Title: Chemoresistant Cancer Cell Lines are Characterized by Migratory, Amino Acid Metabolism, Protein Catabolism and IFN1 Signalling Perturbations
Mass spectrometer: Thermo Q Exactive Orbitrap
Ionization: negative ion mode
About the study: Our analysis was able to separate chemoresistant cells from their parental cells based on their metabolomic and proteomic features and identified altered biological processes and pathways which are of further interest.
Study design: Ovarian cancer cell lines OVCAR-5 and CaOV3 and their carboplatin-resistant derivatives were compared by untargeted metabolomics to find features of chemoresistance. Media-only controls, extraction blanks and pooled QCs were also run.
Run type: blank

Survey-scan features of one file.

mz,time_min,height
180.9177,9.37,1.6e5
516.3297,9.37,1.2e5
597.3868,9.39,1.2e5
117.0190,9.40,1.6e5
197.8698,9.40,1.4e5
247.7832,9.40,1.3e5
95.9799,9.40,1.2e5
186.8309,9.40,1.1e5
188.8286,9.42,1.6e5
132.8632,9.42,1.3e5
294.7084,9.44,2.1e5
203.8499,9.45,3.5e5
292.0103,9.45,1.6e5
475.6294,9.47,1.4e5
203.8675,9.48,4.7e5
396.6578,9.50,1.9e5
381.2029,9.50,1.6e5
132.9290,9.50,1.5e5
126.0558,9.50,1.4e5
188.9037,9.50,1.2e5
161.0450,9.51,1.2e5
549.2267,9.53,1.6e5
130.0920,9.54,1.5e5
433.1394,9.54,1.5e5
315.7314,9.54,1.5e5
585.2036,9.54,1.1e5
282.8319,9.56,1.7e5
160.9489,9.56,1.1e5
741.5005,9.57,1.4e5
281.2482,9.57,1.4e5
385.7216,9.57,1.4e5
483.5942,9.57,1.1e5
141.9153,9.57,1.1e5
205.8007,9.59,2.5e5
390.7266,9.59,1.2e5
178.8580,9.59,1.1e5
294.1788,9.60,1.1e5
203.8026,9.62,2.0e5
336.6541,9.62,1.8e5
203.8596,9.62,1.4e5
